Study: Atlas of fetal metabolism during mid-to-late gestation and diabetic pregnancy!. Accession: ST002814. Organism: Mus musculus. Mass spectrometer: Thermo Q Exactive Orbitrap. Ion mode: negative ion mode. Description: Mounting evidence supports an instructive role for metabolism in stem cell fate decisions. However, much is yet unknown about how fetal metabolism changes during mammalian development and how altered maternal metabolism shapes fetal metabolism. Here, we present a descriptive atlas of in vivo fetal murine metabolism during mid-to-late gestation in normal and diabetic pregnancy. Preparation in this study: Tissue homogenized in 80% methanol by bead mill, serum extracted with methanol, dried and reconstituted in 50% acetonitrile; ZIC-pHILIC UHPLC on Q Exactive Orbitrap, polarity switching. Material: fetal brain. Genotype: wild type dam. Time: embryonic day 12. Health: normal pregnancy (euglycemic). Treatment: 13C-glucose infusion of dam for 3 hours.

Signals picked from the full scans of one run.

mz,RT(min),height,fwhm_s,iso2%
118.970,18.95,2.4e4,28,-
220.927,18.95,1.9e4,62,-
95.959,18.95,1.7e4,42,-
116.962,19.01,1.1e5,42,-
116.964,19.01,8.0e4,38,-
160.925,19.01,8.0e4,38,-
116.975,19.01,7.9e4,17,-
160.954,19.01,5.7e4,34,-
198.872,19.01,5.4e4,31,-
634.622,19.01,4.3e4,41,-
598.729,19.01,3.6e4,28,-
219.881,19.01,3.2e4,21,-
577.688,19.01,3.0e4,35,-
682.646,19.01,2.7e4,21,-
698.620,19.01,2.6e4,38,-
440.769,19.01,2.5e4,24,-
497.741,19.01,2.5e4,31,-
856.514,19.01,2.5e4,42,-
567.696,19.01,2.4e4,17,-
609.687,19.01,2.2e4,21,-
172.916,19.07,1.0e5,93,-
72.975,19.07,9.4e4,17,-
184.987,19.07,3.4e4,45,-
628.665,19.07,2.3e4,48,-
116.926,19.12,2.1e5,21,-
160.896,19.12,6.7e4,14,-
198.832,19.12,3.5e4,38,-
222.020,19.12,2.6e4,86,-
154.864,19.12,2.5e4,25,-
559.709,19.12,1.9e4,31,-
245.977,19.12,1.6e4,41,-
120.971,19.18,2.1e5,485,-
616.675,19.18,2.2e4,35,-
720.601,19.18,1.3e4,24,-
184.951,19.29,2.6e4,21,-
281.248,19.29,2.0e4,83,-
498.736,19.29,1.5e4,52,-
182.897,19.36,1.1e5,35,-
182.955,19.36,7.9e4,114,-
125.958,19.36,1.8e4,56,-
166.050,19.36,1.5e4,24,-
91.030,19.41,1.5e4,77,-
534.710,19.53,1.2e4,24,-
184.893,19.58,3.7e4,99,-
94.955,19.58,2.9e4,137,-
72.985,19.58,2.2e4,34,-
396.795,19.58,1.9e4,59,-
336.808,19.58,1.8e4,31,-
94.967,19.58,1.3e4,147,-
518.734,19.58,1.2e4,31,-
117.953,19.64,1.5e4,45,-
470.760,19.64,1.5e4,34,-
392.773,19.64,1.4e4,31,-
116.927,19.70,3.6e4,14,-
184.952,19.70,2.4e4,42,-
380.822,19.70,2.0e4,41,-
103.998,19.70,1.3e4,212,-
183.029,19.75,8.2e4,56,-
182.937,19.75,7.6e4,41,-
294.851,19.75,2.2e4,38,-
370.804,19.75,1.8e4,38,-
324.855,19.75,1.5e4,38,-
254.862,19.81,4.7e4,80,-
376.798,19.81,1.9e4,38,-
270.848,19.81,1.5e4,38,-
442.769,19.81,1.4e4,21,-
94.982,19.81,1.3e4,24,-
354.830,19.81,1.3e4,14,-
458.799,19.81,1.2e4,42,-
210.925,19.87,5.7e4,42,-
304.869,19.87,5.3e4,28,-
360.824,19.87,2.7e4,32,-
448.789,19.87,2.3e4,25,-
266.892,19.87,1.6e4,35,-
386.826,19.87,1.5e4,25,-
338.844,19.87,1.4e4,25,-
426.808,19.87,1.4e4,49,-
364.848,19.87,1.3e4,25,-
326.851,19.93,7.0e4,32,-
270.893,19.93,5.6e4,39,-
278.877,19.93,3.3e4,25,-
366.843,19.93,2.7e4,32,-
250.918,19.93,2.3e4,35,-
222.910,19.93,2.2e4,25,-
320.833,19.93,1.9e4,35,-
408.807,19.93,1.5e4,21,-
426.795,19.93,1.3e4,32,-
328.849,19.93,1.2e4,39,-
184.987,19.99,2.7e4,73,-
95.004,19.99,2.1e4,188,-
282.903,19.99,2.1e4,42,-
292.874,19.99,1.5e4,32,-
174.917,19.99,1.4e4,63,-
94.955,19.99,1.3e4,32,-
244.905,20.05,1.2e5,52,-
288.895,20.05,2.9e4,181,-
344.851,20.05,2.3e4,60,-
392.834,20.05,2.0e4,67,-
184.952,20.05,2.0e4,56,-
304.860,20.05,1.9e4,42,-
118.008,20.05,1.6e4,199,-
432.815,20.05,1.4e4,42,-
178.933,20.05,1.3e4,24,-
182.935,20.11,8.2e4,39,-
310.877,20.11,5.0e4,59,-
238.888,20.11,4.7e4,46,-
330.859,20.11,3.1e4,49,-
184.932,20.11,2.6e4,35,-
352.840,20.11,1.7e4,49,-
327.984,20.11,1.5e4,52,-
310.885,20.11,1.4e4,46,-
322.870,20.11,1.3e4,42,-
306.002,20.11,1.2e4,39,-
430.818,20.11,1.2e4,67,-
370.852,20.17,3.1e4,63,-
184.895,20.22,2.7e4,39,-
350.869,20.22,2.1e4,46,-
200.956,20.28,5.1e4,164,-
182.990,20.40,7.6e4,66,-
171.959,20.40,1.4e4,184,-
300.904,20.46,1.3e4,171,-
182.897,20.51,9.3e4,24,-
182.993,20.51,4.4e4,21,-
184.893,20.51,3.1e4,52,-
296.882,20.51,1.6e4,209,-
140.977,20.58,8.8e4,188,-
354.903,20.58,1.2e4,180,-
234.944,20.63,3.0e4,164,-
78.958,20.63,1.7e4,223,-
224.915,20.69,1.5e4,163,-
182.899,20.81,6.3e4,25,-
320.890,20.81,1.4e4,157,-
266.929,20.86,1.9e4,168,-
316.892,20.86,1.3e4,174,-
300.916,20.86,1.2e4,150,-
251.947,20.98,2.9e4,177,-
158.943,20.98,2.0e4,167,-
192.975,20.98,1.4e4,153,-
91.029,20.98,1.3e4,125,-
182.937,21.04,7.3e4,42,-
332.896,21.04,4.8e4,180,-
336.867,21.04,3.3e4,184,-
276.901,21.10,2.0e4,161,-
234.932,21.10,1.6e4,183,-
133.017,21.10,1.4e4,212,-
394.859,21.10,1.4e4,171,-
355.877,21.10,1.3e4,167,-
254.930,21.15,1.8e4,154,-
316.882,21.15,1.3e4,150,-
154.971,21.22,3.5e4,160,-
96.959,21.22,1.4e4,229,-
342.872,21.22,1.3e4,147,-
123.945,21.27,1.9e4,28,-
254.918,21.33,1.6e5,167,-
184.989,21.33,2.7e4,70,-
160.964,21.33,2.2e4,167,-
176.941,21.33,2.1e4,164,-
182.988,21.39,7.5e4,46,-
354.878,21.39,6.5e4,177,-
376.860,21.39,3.6e4,171,-
76.990,21.39,1.3e4,178,-
232.936,21.45,1.3e4,150,-
288.070,21.45,1.3e4,160,-
194.963,21.51,1.7e4,154,-
182.935,21.56,8.3e4,39,-
182.931,21.62,3.8e4,17,-
184.931,21.62,2.1e4,42,-
168.960,21.74,3.6e4,161,-
212.949,21.74,2.0e4,157,-
370.892,21.74,1.2e4,153,-
183.030,21.80,6.6e4,11,-
255.918,21.80,1.9e4,174,-
198.948,21.80,1.7e4,177,-
94.955,21.80,1.3e4,45,-
118.950,21.86,1.5e4,164,-
328.924,21.91,2.0e5,180,-
194.951,21.91,1.2e5,167,-
314.885,21.91,9.7e4,183,-
232.949,21.91,2.3e4,150,-
94.970,21.91,1.7e4,52,-
176.935,21.98,5.2e4,177,-
294.911,21.98,4.7e4,161,-
252.943,21.98,2.4e4,161,-
312.910,21.98,1.4e4,139,-
173.969,21.98,1.4e4,188,-
112.935,21.98,1.3e4,181,-
182.938,22.03,5.7e4,17,-
182.931,22.03,4.0e4,31,-
276.925,22.09,1.9e4,153,-
328.887,22.09,1.4e4,160,-
256.915,22.09,1.4e4,157,-
260.923,22.09,1.4e4,157,-
182.981,22.09,1.2e4,28,-
154.958,22.15,6.2e4,184,-
134.984,22.15,6.0e4,171,-
292.916,22.15,2.0e4,150,-
178.974,22.20,2.6e4,171,-
152.982,22.20,2.2e4,164,-
330.921,22.20,2.1e4,183,-
122.035,22.20,2.0e4,94,-
315.885,22.20,1.9e4,177,-
166.061,22.20,1.7e4,226,-
372.876,22.27,2.3e4,146,-
163.061,22.27,1.4e4,171,-
183.028,22.32,9.5e4,42,-
410.835,22.38,1.2e4,167,-
114.950,22.44,4.5e4,192,-
243.980,22.44,4.1e4,363,-
83.024,22.44,3.6e4,83,-
136.050,22.44,3.1e4,97,-
125.034,22.44,2.6e4,97,-
134.035,22.44,1.7e4,62,-
140.045,22.44,1.3e4,97,-
134.960,22.50,5.8e4,177,-
74.992,22.55,6.5e4,205,-
388.853,22.55,1.7e4,178,-
90.970,22.61,2.2e5,195,-
156.942,22.61,1.8e5,167,-
148.961,22.61,2.7e4,139,-
268.071,22.61,2.4e4,129,-
158.975,22.61,2.4e4,146,-
188.953,22.61,2.1e4,87,-
132.983,22.61,1.9e4,139,-
256.890,22.61,1.8e4,125,-
214.933,22.61,1.7e4,129,-
238.948,22.61,1.3e4,146,-
172.975,22.61,1.3e4,153,-
184.967,22.66,1.2e5,201,-
140.964,22.66,1.2e5,167,13
222.914,22.66,1.1e5,160,-
180.957,22.66,9.4e4,163,-
166.956,22.66,7.2e4,188,-
182.935,22.66,6.0e4,31,-
246.929,22.66,5.8e4,163,-
109.039,22.66,5.1e4,111,-
328.878,22.66,3.3e4,27,-
262.907,22.66,2.9e4,146,-
113.034,22.66,2.1e4,135,-
306.897,22.66,1.9e4,163,-
312.901,22.66,1.8e4,160,-
114.018,22.66,1.7e4,118,-
190.918,22.66,1.7e4,139,-
97.039,22.66,1.7e4,125,-
107.024,22.66,1.5e4,122,-
305.994,22.66,1.5e4,156,-
288.886,22.66,1.5e4,160,-
150.937,22.66,1.4e4,139,-
122.966,22.72,2.3e5,187,-
188.938,22.72,1.9e5,181,-
228.931,22.72,1.2e5,181,-
106.040,22.72,7.5e4,100,-
206.949,22.72,7.5e4,184,-
162.959,22.72,5.2e4,160,-
290.029,22.72,4.6e4,173,-
294.903,22.72,4.0e4,170,-
334.895,22.72,2.5e4,31,-
148.050,22.72,2.4e4,94,-
132.055,22.72,1.7e4,100,-
110.035,22.72,1.5e4,131,-
312.914,22.72,1.5e4,27,-
272.922,22.72,1.4e4,17,-
82.028,22.72,1.3e4,188,-
182.898,22.78,9.7e4,91,-
312.011,22.78,4.4e4,166,-
377.982,22.78,1.8e4,61,-
520.808,22.78,1.3e4,183,-
392.863,22.83,4.9e4,30,-
195.905,22.83,4.7e4,23,-
414.844,22.83,3.7e4,166,-
117.927,22.83,3.1e4,20,-
156.954,22.83,1.9e4,33,-
192.910,22.83,1.8e4,17,-
316.044,22.83,1.5e4,54,-
311.295,22.83,1.4e4,44,-
436.826,22.83,1.4e4,37,-
325.183,22.89,2.2e5,23,5
232.924,22.89,1.7e5,23,-
154.946,22.89,1.6e5,27,-
173.956,22.89,1.3e5,27,-
297.152,22.89,9.8e4,23,-
174.954,22.89,7.9e4,27,-
182.987,22.89,7.5e4,30,-
339.199,22.89,5.8e4,20,-
235.121,22.89,5.6e4,23,-
272.883,22.89,5.2e4,23,-
134.972,22.89,4.8e4,47,-
194.939,22.89,3.5e4,51,-
318.904,22.89,3.0e4,23,-
221.154,22.89,2.1e4,26,-
388.891,22.89,1.8e4,30,-
292.891,22.89,1.6e4,26,-
299.258,22.89,1.4e4,20,-
498.827,22.89,1.3e4,72,-
199.006,22.89,1.3e4,20,-
406.901,22.94,1.9e5,26,13
490.873,22.94,1.1e5,20,-
492.870,22.94,8.6e4,20,-
189.131,22.94,6.1e4,20,-
488.876,22.94,5.7e4,20,-
485.133,22.94,4.4e4,20,-
499.148,22.94,4.2e4,20,-
208.934,22.94,4.1e4,26,-
265.147,22.94,3.9e4,23,-
494.867,22.94,3.9e4,20,-
310.901,22.94,3.5e4,23,-
292.191,22.94,3.4e4,23,-
226.180,22.94,3.4e4,52,-
95.004,22.94,2.9e4,70,-
272.018,22.94,2.7e4,169,-
233.923,22.94,2.5e4,23,-
207.011,22.94,2.4e4,23,-
264.160,22.94,2.3e4,26,-
316.906,22.94,2.3e4,23,-
155.946,22.94,1.9e4,27,-
361.259,22.94,1.9e4,23,-
234.921,22.94,1.7e4,23,-
428.872,22.94,1.7e4,13,-
253.144,22.94,1.4e4,34,-
430.870,22.94,1.3e4,13,-
235.181,23.00,9.0e4,23,-
235.953,23.00,6.4e4,34,-
484.878,23.00,2.8e4,31,-
133.064,23.00,2.3e4,20,-
160.075,23.00,2.1e4,20,-
313.930,23.00,1.8e4,34,-
248.165,23.00,1.7e4,23,-
210.931,23.00,1.6e4,27,-
329.287,23.00,1.5e4,16,-
236.165,23.00,1.4e4,20,-
471.117,23.00,1.3e4,13,-
195.102,23.00,1.3e4,30,-
133.013,23.00,1.3e4,232,-
278.187,23.00,1.3e4,13,-
172.981,23.00,1.2e4,23,-
248.973,23.05,5.2e4,16,-
247.181,23.05,3.1e4,20,-
160.910,23.05,2.5e4,27,-
123.901,23.05,2.1e4,48,-
105.935,23.05,2.0e4,48,-
191.019,23.11,8.7e4,42,22
343.062,23.11,4.5e4,52,-
94.989,23.11,3.2e4,17,-
158.910,23.11,2.7e4,27,-
96.983,23.11,2.5e4,202,-
163.111,23.11,2.2e4,14,-
233.190,23.11,1.8e4,17,-
167.118,23.11,1.5e4,37,-
186.517,23.11,1.5e4,46,-
219.210,23.11,1.3e4,92,-
182.991,23.16,1.0e5,89,-
411.089,23.16,7.1e4,52,-
182.996,23.16,2.6e4,111,-
337.897,23.16,2.0e4,164,-
209.029,23.16,1.3e4,67,-
182.938,23.22,8.9e4,51,-
120.044,23.22,2.7e4,28,-
94.976,23.22,1.9e4,51,-
184.951,23.29,2.9e4,213,-
126.904,23.29,1.2e4,103,-
79.956,23.34,2.4e4,69,-
200.911,23.34,1.4e4,136,-
184.937,23.40,5.6e4,42,-
114.935,23.40,4.1e4,179,-
335.901,23.40,2.2e4,143,-
414.874,23.40,1.3e4,64,-
336.898,23.46,9.1e4,157,-
139.006,23.46,3.9e4,113,-
185.027,23.46,3.5e4,77,-
358.880,23.46,3.2e4,146,-
184.986,23.46,2.9e4,14,-
94.982,23.46,2.1e4,65,-
124.006,23.46,1.8e4,129,-
140.010,23.46,1.4e4,82,-
182.935,23.52,1.1e5,49,-
184.931,23.52,3.5e4,49,-
94.969,23.52,3.1e4,55,-
182.981,23.52,2.6e4,33,-
116.933,23.52,2.1e4,136,-
109.940,23.58,1.5e4,101,-
338.894,23.58,1.3e4,143,-
398.020,23.64,1.9e4,97,-
94.976,23.64,1.7e4,36,-
440.871,23.71,2.6e4,148,-
186.932,23.71,2.5e4,125,-
109.003,23.71,1.3e4,43,-
165.997,23.76,1.5e4,33,-
184.937,23.82,5.9e4,61,-
396.025,23.82,4.7e4,101,-
167.052,23.82,1.6e4,98,-
182.896,23.89,1.1e5,14,-
184.893,23.89,3.9e4,86,-
94.955,23.89,3.0e4,70,-
182.979,23.89,2.8e4,54,-
379.908,23.89,2.1e4,180,-
166.029,23.89,2.1e4,80,-
94.983,23.94,1.7e4,18,-
182.956,24.00,8.9e4,69,-
184.989,24.00,3.2e4,40,-
166.078,24.00,1.8e4,65,-
182.937,24.06,1.2e5,50,-
